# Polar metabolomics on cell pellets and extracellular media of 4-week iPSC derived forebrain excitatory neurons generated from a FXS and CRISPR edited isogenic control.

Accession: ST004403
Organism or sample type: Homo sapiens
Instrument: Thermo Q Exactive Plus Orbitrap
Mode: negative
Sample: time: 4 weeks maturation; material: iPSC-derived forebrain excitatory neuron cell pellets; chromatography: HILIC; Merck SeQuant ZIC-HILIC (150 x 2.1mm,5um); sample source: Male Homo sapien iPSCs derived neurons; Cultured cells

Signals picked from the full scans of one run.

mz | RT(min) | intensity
309.110 | 8.14 | 5.8e4
489.166 | 8.14 | 8.9e4
145.118 | 8.16 | 1.6e5
128.038 | 8.16 | 1.6e5
213.185 | 8.16 | 1.2e5
151.039 | 8.16 | 7.7e4
126.019 | 8.16 | 5.5e4
664.108 | 8.17 | 7.9e4
488.163 | 8.18 | 4.2e5
328.059 | 8.18 | 3.2e5
120.056 | 8.18 | 3.1e5
92.024 | 8.18 | 2.6e5
314.097 | 8.18 | 2.1e5
138.066 | 8.18 | 1.4e5
556.165 | 8.18 | 1.3e5
146.051 | 8.18 | 1.3e5
129.031 | 8.18 | 1.1e5
187.061 | 8.18 | 1.0e5
277.048 | 8.18 | 8.2e4
128.071 | 8.18 | 7.7e4
228.089 | 8.18 | 7.7e4
542.059 | 8.18 | 6.4e4
94.992 | 8.18 | 5.7e4
146.071 | 8.18 | 5.7e4
166.061 | 8.18 | 5.6e4
328.128 | 8.19 | 1.9e5
516.158 | 8.21 | 2.0e5
174.066 | 8.21 | 1.0e5
193.071 | 8.21 | 8.1e4
291.079 | 8.21 | 7.8e4
137.103 | 8.21 | 7.2e4
343.114 | 8.21 | 7.1e4
227.108 | 8.21 | 6.9e4
342.092 | 8.21 | 6.3e4
150.055 | 8.21 | 5.6e4
113.034 | 8.23 | 4.3e5
133.065 | 8.23 | 1.0e5
511.125 | 8.23 | 5.7e4
117.055 | 8.26 | 1.2e5
391.095 | 8.26 | 6.3e4
